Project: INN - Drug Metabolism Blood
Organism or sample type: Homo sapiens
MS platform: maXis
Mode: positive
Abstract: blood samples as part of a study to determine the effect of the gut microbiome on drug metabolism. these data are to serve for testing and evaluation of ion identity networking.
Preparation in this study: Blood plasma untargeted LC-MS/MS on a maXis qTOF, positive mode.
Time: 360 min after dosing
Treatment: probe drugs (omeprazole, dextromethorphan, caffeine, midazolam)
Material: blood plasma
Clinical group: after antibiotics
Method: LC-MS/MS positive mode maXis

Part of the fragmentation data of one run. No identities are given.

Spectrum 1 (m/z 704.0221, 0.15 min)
mass/charge          RelativeIntensity
682.8742             4
645.0145             38
644.0085             100
643.8585             2
643.7609             3
631.8030             4
602.0063             5
589.7342             3
552.8188             4
512.7958             3
456.9303             5
429.2031             4
428.7970             4
394.7957             8
227.2038             3
138.0579             5

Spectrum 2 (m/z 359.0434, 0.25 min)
mass/charge          RelativeIntensity
359.0443             100
315.0523             4
301.0422             6
287.0605             6
270.0565             4
269.0495             25
257.0507             2
255.0333             7
229.0530             2
208.0514             2
204.0243             3
199.9923             10
176.0117             2
174.8921             2
146.0190             4
112.8953             3
96.9218              4
80.9510              2

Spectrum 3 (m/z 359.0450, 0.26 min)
mass/charge          RelativeIntensity
359.0454             100
315.0549             2
315.0303             1
302.0392             1
301.0391             7
287.0592             5
271.0602             3
270.0495             1
269.0491             19
257.0492             3
255.0341             2
250.9106             1
228.0257             2
204.0259             3
200.9964             2
199.9967             3
175.0469             1
138.0542             2

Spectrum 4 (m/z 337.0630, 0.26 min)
mass/charge          RelativeIntensity
337.0638             100
293.0731             1
279.0575             12
247.0655             3
235.0674             2
233.0502             2
221.0887             1
217.0563             1
205.0303             1
204.0834             1
204.0258             11
203.0774             7
182.0440             1
178.0093             2
175.0469             2
160.0361             1
146.0177             1
132.0018             2

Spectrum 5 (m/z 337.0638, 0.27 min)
mass/charge          RelativeIntensity
337.0644             100
293.0763             2
280.0580             1
279.0582             7
275.0698             1
261.0467             1
247.0681             5
233.0522             5
221.0880             1
220.0682             1
217.0558             2
204.0245             10
203.0761             3
178.0106             3
175.0472             3
146.0221             2
138.0525             2
132.0043             2

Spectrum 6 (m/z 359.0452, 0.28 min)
mass/charge          RelativeIntensity
359.0449             100
341.0407             2
315.0554             3
302.0445             2
301.0414             10
287.0535             4
270.0535             4
269.0503             29
257.0494             4
256.0418             1
255.0296             4
228.0228             3
204.0271             7
199.9917             7
191.0456             3
180.9054             2
178.0090             2
132.0032             2

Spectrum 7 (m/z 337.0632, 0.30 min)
mass/charge          RelativeIntensity
337.0635             100
293.0750             2
279.0596             8
247.0694             3
235.0662             2
233.0525             3
222.0915             1
221.0824             1
217.0558             2
205.0317             1
204.0250             13
203.0785             3
189.0594             1
178.0092             4
175.0451             1
146.0190             2
138.0531             2
132.0020             3

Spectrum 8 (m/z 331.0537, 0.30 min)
mass/charge          RelativeIntensity
331.0548             100
305.0661             21
288.0525             3
287.0574             22
251.0326             3
245.0369             3
243.0649             6
243.0383             3
229.0042             3
225.0563             17
217.0938             6
214.0578             3
204.0565             3
203.0572             4
181.0710             3
172.0302             4
153.0354             3
150.1239             4

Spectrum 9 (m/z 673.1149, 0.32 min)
mass/charge          RelativeIntensity
673.1160             100
595.9918             2
571.0285             4
385.0030             2
383.0305             3
381.0255             27
375.0015             3
339.0733             3
338.0651             11
337.0632             55
331.0510             5
317.0872             8
316.0849             14
315.0816             52
268.0612             2
235.0695             3
204.0193             3
199.9913             7

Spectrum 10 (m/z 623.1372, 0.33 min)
mass/charge          RelativeIntensity
623.1343             47
558.0167             12
541.0195             5
540.0073             22
478.9816             5
477.9915             7
455.9914             6
350.0644             4
349.0560             21
332.0483             11
331.0493             100
305.0630             5
291.9467             4
287.0567             10
269.0424             8
245.9427             5
243.0660             5
225.0549             7

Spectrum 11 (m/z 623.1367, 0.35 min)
mass/charge          RelativeIntensity
623.1388             44
559.0209             5
558.0153             6
541.0052             5
540.0090             39
477.9891             19
475.9932             5
455.9894             9
393.9668             7
349.0576             12
333.0486             6
332.0541             12
331.9539             6
331.0495             100
329.9583             6
305.0705             5
287.0562             15
245.9359             5

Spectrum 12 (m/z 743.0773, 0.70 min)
mass/charge          RelativeIntensity
685.7502             6
680.7955             4
654.6664             4
645.0164             21
644.0123             100
624.0189             6
613.2456             4
577.8764             8
557.8157             6
504.9174             10
468.7982             4
414.9670             8
333.0057             8
286.9911             6
210.0719             7
210.0506             6
135.0022             6
122.0563             11

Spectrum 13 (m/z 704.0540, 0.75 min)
mass/charge          RelativeIntensity
685.9955             6
658.7113             4
646.0190             6
645.0120             11
644.0103             100
643.8534             7
635.9611             5
604.3113             9
602.8225             5
556.9591             5
542.9620             11
430.7842             5
426.8425             9
416.8417             5
368.9899             8
367.8256             8
85.0809              8
84.9111              9

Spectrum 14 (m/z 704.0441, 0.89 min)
mass/charge          RelativeIntensity
648.8336             5
645.0173             25
644.0088             100
643.9456             4
628.8260             6
623.9911             6
619.8172             6
612.7283             4
566.6326             5
526.7572             7
519.4092             7
514.7581             6
508.8321             5
86.0962              11

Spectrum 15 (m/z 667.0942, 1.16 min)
mass/charge          RelativeIntensity
648.9269             7
624.6808             5
623.0209             14
622.0273             100
620.7056             5
612.9619             9
577.0116             8
558.8791             9
558.7499             6
540.0023             5
518.8094             6
496.9753             11
486.7696             5
436.7790             4
426.8954             5
382.8134             5
249.9636             5
185.0272             7

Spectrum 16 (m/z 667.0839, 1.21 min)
mass/charge          RelativeIntensity
645.9042             7
629.8920             7
623.0215             13
622.9870             7
622.0292             100
605.9432             6
585.9921             6
581.4416             10
540.0043             4
526.8105             5
484.9482             9
413.9716             7
306.8596             5
120.0061             7

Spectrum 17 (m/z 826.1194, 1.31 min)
mass/charge          RelativeIntensity
795.0141             5
644.0480             6
626.5678             5
623.0184             8
622.0314             100
621.9720             9
560.0278             4
540.9526             3
539.9979             5
512.8821             4
393.9733             4
308.9384             5
207.1007             4
205.1000             33
189.0769             3
188.0712             21
170.0580             6
146.0590             5

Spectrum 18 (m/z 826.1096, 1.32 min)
mass/charge          RelativeIntensity
717.0825             4
706.8397             5
686.0362             4
644.0026             4
623.0368             15
622.0332             100
621.9665             6
568.6940             3
353.9426             3
296.0939             3
207.0878             3
206.1048             4
205.0982             41
200.9360             5
188.0749             12
159.0920             4
130.0639             4
90.9793              3

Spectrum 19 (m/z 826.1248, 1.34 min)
mass/charge          RelativeIntensity
767.3320             4
740.5042             6
738.3928             3
701.9845             4
644.0029             4
624.0452             7
623.0321             36
622.0289             100
479.0284             3
476.0103             6
249.0625             11
206.0984             4
205.0989             42
205.0710             4
189.0733             5
188.0774             8
146.0596             4
83.0221              4

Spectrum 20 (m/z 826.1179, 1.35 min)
mass/charge          RelativeIntensity
776.0446             6
769.2031             5
699.9739             4
643.9951             9
623.0234             16
622.0283             100
621.8668             4
621.7311             6
600.6806             4
475.1482             4
458.9250             4
416.8507             3
329.9536             4
290.9314             3
249.0625             7
205.1005             46
203.0550             6
188.0700             33

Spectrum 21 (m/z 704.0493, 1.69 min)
mass/charge          RelativeIntensity
647.8701             2
645.0087             37
644.1022             3
644.0105             100
643.8786             4
641.5704             3
637.9943             3
602.0205             3
589.9629             3
582.8012             6
582.0397             4
580.8074             3
557.4769             4
554.7136             4
438.8563             3
334.9326             2
84.0803              3
80.9469              5

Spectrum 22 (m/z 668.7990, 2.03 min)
mass/charge          RelativeIntensity
661.2790             12
660.6358             13
641.0022             13
623.0361             24
622.0321             100
593.2581             14
582.2731             10
547.2560             9
542.6716             14
540.0033             9
528.9160             10
519.4520             13
468.9109             11
379.1928             10
268.9261             11
257.9861             14
245.0782             9
243.9390             11

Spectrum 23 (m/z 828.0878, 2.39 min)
mass/charge          RelativeIntensity
828.0825             100
810.5754             13
807.9088             13
801.4189             11
790.0624             11
774.1363             12
742.4349             17
741.9073             12
684.9985             14
681.7029             11
644.0057             15
596.8582             11
567.2563             11
526.7545             16
410.1125             12
341.1943             12
211.1412             13
198.1385             11

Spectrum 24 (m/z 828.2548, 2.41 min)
mass/charge          RelativeIntensity
828.2538             100
814.0504             34
785.3922             29
778.4662             24
698.2810             24
677.3157             24
671.0705             24
631.2822             26
503.2401             31
419.7170             34
276.1417             30
248.1729             24
213.1089             30
167.0829             26
135.0022             26
129.1079             36
101.0713             24
84.0459              31

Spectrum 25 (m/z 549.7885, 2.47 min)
mass/charge          RelativeIntensity
549.7870             100
546.5085             14
543.2250             7
535.7223             8
523.2078             7
519.5365             8
516.9468             7
505.5913             8
496.9700             9
360.9865             8
357.1555             7
319.1274             7
317.9956             7
297.1550             8
271.1830             15
244.1336             6
226.9710             7
159.0916             8

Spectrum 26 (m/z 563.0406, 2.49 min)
mass/charge          RelativeIntensity
526.0051             11
477.9343             13
462.0648             12
458.9357             9
438.6979             9
427.9016             12
403.4888             10
394.9717             8
367.0289             10
363.9839             8
338.9983             8
315.0031             17
294.0136             28
293.0187             100
277.1018             8
263.8494             11
233.9872             11
88.0409              9

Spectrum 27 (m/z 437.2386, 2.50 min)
mass/charge          RelativeIntensity
437.2387             100
430.1572             8
395.2476             6
379.1103             7
373.9980             7
324.0366             8
317.8687             13
293.0044             4
278.8498             6
235.1336             6
232.9834             7
220.1052             6
201.0271             6
125.0795             9
111.1187             13
81.0723              12

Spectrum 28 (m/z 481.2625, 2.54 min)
mass/charge          RelativeIntensity
481.2642             100
437.2134             5
432.8980             4
421.7831             4
418.9147             7
400.9331             10
400.0379             8
397.8359             4
365.1586             4
342.9041             6
315.0821             5
306.1669             5
287.9376             7
229.1272             11
194.9218             6
185.0522             9

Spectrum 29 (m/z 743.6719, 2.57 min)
mass/charge          RelativeIntensity
743.6788             100
740.9344             9
738.0027             24
736.3707             11
732.6678             10
731.9976             11
680.3492             17
673.3519             12
662.7727             9
644.0189             19
622.8544             12
578.8152             8
558.8774             9
521.1979             8
309.1451             10
228.0486             9
169.0989             10
137.0724             10

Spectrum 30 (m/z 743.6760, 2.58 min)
mass/charge          RelativeIntensity
743.6733             100
738.6696             6
738.0020             9
737.6633             10
731.9976             5
724.2419             6
694.3632             6
680.8524             15
680.3397             9
578.2982             4
504.7798             6
497.2022             4
474.1641             4
383.1960             4
268.1317             5
248.1080             5
240.1376             7
230.0744             5

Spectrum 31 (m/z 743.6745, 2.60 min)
mass/charge          RelativeIntensity
743.6766             100
740.2830             11
738.3261             11
738.0038             7
737.6628             19
737.3247             8
732.0029             11
681.3422             8
680.3530             6
664.0432             6
648.9717             7
578.3010             9
566.2156             8
497.2014             13
344.1181             8
337.1503             6
240.1389             7
226.0849             9

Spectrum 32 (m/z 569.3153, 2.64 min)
mass/charge          RelativeIntensity
569.3188             100
567.1600             7
538.7411             9
530.9871             12
525.8072             8
498.9198             8
470.9286             9
459.8895             6
453.9914             8
437.9237             8
430.8774             7
425.9148             8
353.1336             8
352.8405             9
348.8345             8
318.0907             7
163.0093             7
135.0070             8

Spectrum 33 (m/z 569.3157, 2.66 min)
mass/charge          RelativeIntensity
569.3193             100
566.1660             9
553.3096             7
539.0256             7
501.2154             6
493.0656             6
454.8261             6
452.7354             9
434.9830             10
434.8569             7
386.8203             9
364.1728             11
360.1057             8
267.0370             7
250.0506             13
237.0375             12
116.0710             9
89.0681              9

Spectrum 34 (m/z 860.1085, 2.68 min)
mass/charge          RelativeIntensity
857.2460             7
857.0248             16
818.8253             7
786.7130             6
756.3350             7
754.8391             7
744.8181             9
733.2963             6
687.5750             6
612.6960             6
600.8620             8
578.7619             5
541.1414             6
240.0897             21
239.0910             100
215.0287             6
162.0497             6
135.0027             6

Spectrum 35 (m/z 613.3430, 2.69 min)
mass/charge          RelativeIntensity
613.3408             100
610.3929             5
604.7388             10
583.8018             8
571.1058             7
559.0239             10
554.9003             7
540.0151             4
517.2440             5
474.8722             8
437.1771             6
365.9594             7
353.0080             6
337.1460             7
321.1027             7
293.8551             6

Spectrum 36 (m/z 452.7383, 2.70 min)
mass/charge          RelativeIntensity
452.7421             34
408.2360             16
370.7032             22
370.1806             9
347.2102             9
336.2471             9
334.9539             8
329.1562             11
316.8725             8
282.9723             9
265.1044             10
264.1430             29
263.8711             9
263.1427             100
262.9301             9
225.0787             8
211.0932             10
166.0848             9

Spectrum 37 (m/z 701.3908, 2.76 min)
mass/charge          RelativeIntensity
701.3864             42
699.4357             3
657.0345             3
645.9409             3
644.9264             4
644.0117             100
643.8100             3
642.7394             3
638.8733             4
528.8924             3
491.0910             4
482.9856             4
450.9344             5
384.8576             4
340.9974             4
327.0253             3
260.0030             3
120.0800             4

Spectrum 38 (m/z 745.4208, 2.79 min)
mass/charge          RelativeIntensity
745.4158             100
656.9229             10
656.8478             8
644.0169             28
623.9395             7
592.8524             9
581.0703             10
561.0112             13
547.7865             13
516.8019             10
452.1625             11
450.9610             8
440.9023             7
400.8298             7
374.9649             10
356.0193             15
318.9319             9
164.0337             11

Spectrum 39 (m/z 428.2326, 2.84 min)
mass/charge          RelativeIntensity
428.2365             100
411.2296             14
398.9757             9
384.2670             10
380.9496             7
346.0135             10
330.9799             6
310.9490             6
305.1906             10
254.1466             5
253.1399             6
198.8620             6
188.1129             11
169.0812             7
160.9526             6
141.0565             11

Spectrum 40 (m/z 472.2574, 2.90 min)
mass/charge          RelativeIntensity
472.2581             100
469.7492             9
432.1467             6
408.4242             10
398.7913             5
378.8609             4
377.0827             6
371.0925             6
316.8552             6
305.1717             7
297.1720             7
296.1818             4
292.9713             8
292.8989             4
254.1373             9
236.0590             7
166.0892             11

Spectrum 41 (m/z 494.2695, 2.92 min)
mass/charge          RelativeIntensity
494.2705             100
446.9099             5
427.1965             6
403.0459             4
391.3709             10
379.7896             6
350.9415             4
338.9665             5
322.2052             5
316.8130             5
288.9214             6
274.9118             7
245.1485             4
241.7256             5
235.0668             7
206.9331             7
191.1298             9
126.0241             7

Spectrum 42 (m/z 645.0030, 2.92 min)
mass/charge          RelativeIntensity
645.0106             100
562.8397             22
541.5488             30
438.8401             26
437.9206             37
420.2482             26
418.9930             25
412.2925             22
402.9085             21
378.7997             26
345.1426             22
344.8531             27
320.2391             34
277.2470             42
224.1361             29
218.9224             29
216.1813             23
105.0572             26

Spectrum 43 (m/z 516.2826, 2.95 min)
mass/charge          RelativeIntensity
516.2815             100
471.8850             9
467.0222             8
422.8787             11
422.1069             11
382.8437             7
372.8526             11
343.1940             51
327.0883             9
303.1871             10
285.1310             7
274.9711             14
268.0781             9
217.0336             7
199.0202             6
177.1134             8
137.0806             12
89.0595              11

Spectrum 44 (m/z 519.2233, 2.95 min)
mass/charge          RelativeIntensity
517.2919             24
517.2227             11
516.7807             70
516.2827             100
509.2003             11
498.8121             11
466.5201             12
436.2205             12
415.2512             10
414.8865             15
413.1129             11
408.8328             12
392.8855             16
385.9627             13
347.7911             11
343.3393             10
343.1897             28
199.0256             19

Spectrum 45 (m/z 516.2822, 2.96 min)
mass/charge          RelativeIntensity
516.2842             32
453.1421             11
436.9492             10
421.1898             11
413.0559             11
398.0464             9
390.0484             13
351.1072             11
343.1909             100
321.2044             13
321.0333             12
304.1830             11
292.0380             11
285.1966             14
246.1116             10
199.0331             10
162.0929             10
89.0619              28

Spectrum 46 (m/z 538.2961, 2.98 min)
mass/charge          RelativeIntensity
538.3015             100
519.1066             7
498.8369             8
437.2079             7
436.9001             8
434.9529             9
433.1332             9
429.4790             11
424.2600             8
408.7850             7
378.0288             11
361.9066             7
330.1651             8
318.1157             10
301.2281             12
295.2105             9
232.1310             12
177.1143             7

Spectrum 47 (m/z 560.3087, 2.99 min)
mass/charge          RelativeIntensity
560.3116             100
549.8342             6
531.2493             8
530.8597             9
517.1544             7
501.9897             7
498.9670             6
496.8406             6
482.8757             7
442.0389             9
426.9890             8
396.7981             7
388.9194             7
380.8884             9
305.1557             8
233.0770             6
173.0640             8
133.0867             8

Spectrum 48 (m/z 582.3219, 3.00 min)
mass/charge          RelativeIntensity
582.3268             100
536.9852             14
517.9788             14
512.0817             12
507.2232             9
502.7309             10
495.8941             10
484.8456             11
414.9389             13
398.8131             10
357.9631             11
304.1402             12
299.1357             11
282.9277             10
219.1336             12
201.1380             11
126.0216             11
89.0597              11

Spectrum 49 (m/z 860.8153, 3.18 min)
mass/charge          RelativeIntensity
858.3195             46
849.9788             26
809.4283             27
786.4309             53
730.3516             35
727.7028             36
588.3073             36
373.2073             26
256.1281             28
226.1524             39
217.1332             52
211.1423             30
159.0916             100
155.0840             34
130.0658             76
129.1055             32
127.0887             41
120.0821             31

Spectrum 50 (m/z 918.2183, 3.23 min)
mass/charge          RelativeIntensity
915.3450             31
874.8635             30
786.4338             75
687.3604             63
588.2979             46
487.2553             46
373.2078             65
274.1381             30
217.1353             50
216.0999             34
185.0924             31
159.0925             74
143.1185             29
136.0760             63
130.0667             66
129.1035             52
121.0821             32
120.0790             100

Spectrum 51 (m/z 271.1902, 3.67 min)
mass/charge          RelativeIntensity
271.1895             100
264.7493             3
255.1607             3
235.1559             3

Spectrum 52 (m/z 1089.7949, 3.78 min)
mass/charge          RelativeIntensity
1088.1638            25
1086.6741            19
1086.2893            25
1085.7927            23
1084.6414            18
702.3376             18
685.3342             20
684.3282             18
416.2171             100
375.2042             17
288.1582             33
269.1281             20
248.1234             68
183.1497             22
147.0777             44
136.0766             57
121.0885             20
120.0807             65

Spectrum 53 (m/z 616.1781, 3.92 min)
mass/charge          RelativeIntensity
616.1777             100
584.2762             9
573.3019             12
558.1713             16
557.1682             35
540.0076             8
498.1478             14
488.7966             8
472.9912             8
413.9699             8
398.0597             8
393.9761             11
319.1485             8
318.8893             8
290.9279             9
248.9162             8
220.8867             10
132.9844             8

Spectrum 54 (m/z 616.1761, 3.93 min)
mass/charge          RelativeIntensity
616.1769             100
614.1729             8
600.2427             3
571.0079             3
558.1631             4
557.1570             15
540.0107             4
498.1464             5
477.9900             3
476.8130             4
452.0797             3
331.9724             6
289.9437             5
287.9492             3
272.9337             3
269.9440             3
206.9716             4
133.0880             3

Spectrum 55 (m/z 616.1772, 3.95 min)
mass/charge          RelativeIntensity
616.1772             100
614.1775             10
560.1740             4
558.1729             8
557.1621             16
540.0134             5
506.9419             4
498.1508             8
496.8441             3
443.3114             5
434.8755             4
433.9856             3
413.9778             3
331.9568             8
269.9353             4
228.9131             3
152.9789             3
133.0852             3

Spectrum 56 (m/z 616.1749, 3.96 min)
mass/charge          RelativeIntensity
616.1783             100
595.2867             4
558.1894             5
557.1553             6
539.9990             6
500.0923             4
499.1593             5
498.1491             21
479.2207             4
476.1865             4
428.7955             4
401.2061             4
339.1588             4
308.3484             4
290.9340             5
289.9465             4
269.9336             4
250.9156             4

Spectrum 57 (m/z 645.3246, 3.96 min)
mass/charge          RelativeIntensity
645.3200             87
643.3040             9
642.3784             13
618.1773             10
582.3846             9
562.7925             9
557.0571             9
538.0844             15
512.2988             10
486.7332             8
469.2993             100
452.2812             16
421.9791             15
359.2209             8
232.8920             13
199.0191             15
143.0576             12
99.9883              13

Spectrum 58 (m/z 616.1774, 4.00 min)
mass/charge          RelativeIntensity
616.1782             100
614.1742             9
572.3989             5
557.1694             20
533.8349             4
508.2148             4
499.1362             7
498.1545             9
485.2972             6
483.1226             6
476.7773             4
456.9824             5
455.9863             6
427.1624             5
331.9561             5
330.9110             5
312.9247             4
247.0396             4

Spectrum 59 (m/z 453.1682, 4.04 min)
mass/charge          RelativeIntensity
453.1692             100
431.1851             9
415.2456             7
408.9180             7
382.9757             8
369.1532             10
354.7698             11
310.2510             7
291.1904             5
249.9105             10
214.9540             8
177.1661             10

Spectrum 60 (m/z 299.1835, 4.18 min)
mass/charge          RelativeIntensity
299.1840             100
217.1938             5
172.9921             8
138.1422             7
136.0270             7
118.9946             7

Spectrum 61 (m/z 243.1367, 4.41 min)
mass/charge          RelativeIntensity
243.1383             100
230.9720             5
227.0905             13
178.8965             13
118.9762             12

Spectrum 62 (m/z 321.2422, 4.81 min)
mass/charge          RelativeIntensity
321.2383             100
319.2229             22
318.3230             4
297.8946             7
297.8714             5
285.1622             9
272.9153             5
136.0015             6
123.0429             8

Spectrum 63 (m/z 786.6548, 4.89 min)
mass/charge          RelativeIntensity
778.8932             8
773.1515             8
743.3478             7
741.3895             9
712.6089             7
656.9724             9
653.1976             9
545.3914             9
537.9039             12
527.9638             8
442.7372             10
416.1332             10
415.0631             8
355.0713             9
344.2328             9
316.0549             7
185.0780             19
184.0741             100

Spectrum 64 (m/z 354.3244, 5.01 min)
mass/charge          RelativeIntensity
354.3219             30
352.3689             9
349.3162             9
331.9189             10
331.3047             100
313.2921             28
310.3052             10
308.6944             11
131.0909             11
118.0773             10
117.0698             9
115.1215             10
103.0640             13
101.0495             10
99.0629              9
97.1011              17
90.0412              10
77.0002              12

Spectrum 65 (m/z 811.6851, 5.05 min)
mass/charge          RelativeIntensity
809.6199             4
808.6082             3
711.9891             3
659.1807             4
644.8738             3
639.7226             3
604.6552             3
511.1439             3
482.0604             3
475.3057             4
475.1528             3
468.6787             3
435.0795             4
421.1160             3
384.9826             3
200.9594             3
184.0751             100
101.0588             3

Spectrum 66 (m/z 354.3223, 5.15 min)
mass/charge          RelativeIntensity
349.3204             13
332.3055             11
331.3031             100
314.2957             20
313.2947             15
284.0901             7
230.1520             7
177.1642             8
147.0885             9
131.0916             8
117.1043             9
115.0734             7
113.1370             8
113.0765             8
103.0579             8
97.9534              11
95.0179              8
77.0044              6

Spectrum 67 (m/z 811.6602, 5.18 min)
mass/charge          RelativeIntensity
811.6646             14
809.5906             3
808.6307             3
808.5577             5
807.6179             3
749.5405             4
721.0049             3
715.0357             3
609.2637             3
525.1185             3
499.2807             3
496.3089             3
452.0474             3
339.0785             3
185.0772             5
184.0747             100
104.1028             3
100.9964             3

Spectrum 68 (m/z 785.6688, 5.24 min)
mass/charge          RelativeIntensity
779.3851             3
757.3096             3
715.7982             3
601.5429             4
548.8093             4
524.6815             2
507.3484             3
498.2079             3
435.3231             3
433.0863             3
349.2017             3
343.2321             3
320.7679             3
186.0864             3
185.0778             15
184.0742             100
125.0017             3
86.0969              7

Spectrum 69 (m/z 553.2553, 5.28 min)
mass/charge          RelativeIntensity
553.2594             100
551.6228             14
551.5712             7
550.6264             21
538.4485             9
530.0566             6
517.4493             10
512.0835             8
509.3082             8
446.7075             7
434.2103             7
432.7998             7
423.2365             8
395.9159             7
238.9119             7
221.1516             11
190.8994             10
178.8763             6

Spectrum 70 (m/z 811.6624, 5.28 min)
mass/charge          RelativeIntensity
811.6656             22
809.6022             3
750.4561             2
748.5634             2
675.5640             3
625.5793             2
522.3286             3
481.2733             2
418.8120             3
378.8490             3
338.3340             2
330.1399             3
300.2079             2
278.2931             2
184.0732             100
184.0428             3
146.9829             3
125.0007             3

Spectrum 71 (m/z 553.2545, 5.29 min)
mass/charge          RelativeIntensity
553.2575             100
551.6326             37
551.3417             23
550.6348             29
550.5897             14
533.2532             14
532.3252             12
531.2943             15
520.3859             10
515.3787             10
511.1569             10
509.7424             10
500.5083             14
473.3987             9
419.1741             10
240.1708             9
239.1656             10
141.9900             14

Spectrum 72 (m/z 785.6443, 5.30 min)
mass/charge          RelativeIntensity
783.5999             3
767.6376             4
766.3859             3
748.0632             3
705.7874             3
602.4882             4
583.2139             3
580.3134             2
505.3489             3
424.8242             2
347.2881             3
344.1245             5
321.1279             4
218.0928             4
185.0824             9
184.0741             100
178.0915             3
117.0965             5

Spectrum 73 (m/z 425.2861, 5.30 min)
mass/charge          RelativeIntensity
425.2853             100
387.3177             9
384.7346             5
377.3513             6
364.2021             8
360.8420             5
356.1889             7
345.1628             7
312.8307             12
287.0774             11
281.1159             11
277.0526             5
257.2303             12
251.8277             8
205.1646             7
199.0666             9
139.1310             10
90.9764              7

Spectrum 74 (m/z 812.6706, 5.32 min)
mass/charge          RelativeIntensity
812.6655             10
810.5917             4
809.6487             2
751.5284             2
697.3243             2
671.5766             2
645.4377             2
628.6378             2
500.8973             3
484.0039             2
472.0799             2
446.1020             2
402.7274             2
399.1154             2
354.8178             2
208.0039             3
185.0773             4
184.0742             100
